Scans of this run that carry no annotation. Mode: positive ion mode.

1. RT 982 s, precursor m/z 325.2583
mz,intensity
84.082,4
88.113,100
102.127,3
127.086,7
180.171,3
196.146,5
198.128,5
208.171,11
223.107,10
224.107,4
224.143,5
224.178,5
238.156,17
242.187,12
264.987,16
266.189,3
283.181,4
308.259,5
325.263,65

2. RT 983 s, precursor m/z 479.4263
mz,intensity
88.113,100
89.117,23

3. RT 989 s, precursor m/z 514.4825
mz,intensity
88.113,85
102.128,3
289.965,4
413.266,56
514.484,100

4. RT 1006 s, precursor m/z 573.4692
mz,intensity
59.063,17
252.980,2
356.289,1
384.323,1
412.350,2
413.269,1
415.270,1
440.389,1
455.229,1
513.185,1
513.203,2
522.293,2
538.318,2
556.347,1
573.463,100

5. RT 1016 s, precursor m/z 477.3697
mz,intensity
59.063,11
86.099,11
88.113,16
89.059,5
102.126,6
133.086,6
311.160,5
345.094,1
365.176,4
390.223,2
390.253,6
394.213,13
394.236,6
442.326,5
460.285,34
477.365,100

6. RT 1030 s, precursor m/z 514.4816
mz,intensity
88.113,84
402.089,3
413.266,62
514.482,100

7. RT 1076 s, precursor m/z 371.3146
mz,intensity
59.063,100
84.082,7
88.114,78
100.111,19
101.061,16
102.131,24
103.131,14
111.042,12
129.057,73
139.122,8
147.072,11
199.170,7
224.137,13
225.139,12
241.181,28
259.191,47
270.144,8
284.153,22
284.204,14
284.214,14
329.233,23
354.198,12

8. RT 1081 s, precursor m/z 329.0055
mz,intensity
80.976,6
88.114,8
98.985,100
102.130,6
162.923,4
174.991,46
176.990,26
228.146,4
242.148,3
251.004,18
252.997,42
269.106,4
312.160,4
312.189,3
312.208,5
329.006,97

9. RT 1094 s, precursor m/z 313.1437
mz,intensity
91.055,79
149.023,100
205.085,28
239.073,7
313.143,48

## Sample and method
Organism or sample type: Homo sapiens
Clinical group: scleroderma with PAH
Method: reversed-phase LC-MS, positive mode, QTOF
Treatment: peak exercise
Material: plasma
Project: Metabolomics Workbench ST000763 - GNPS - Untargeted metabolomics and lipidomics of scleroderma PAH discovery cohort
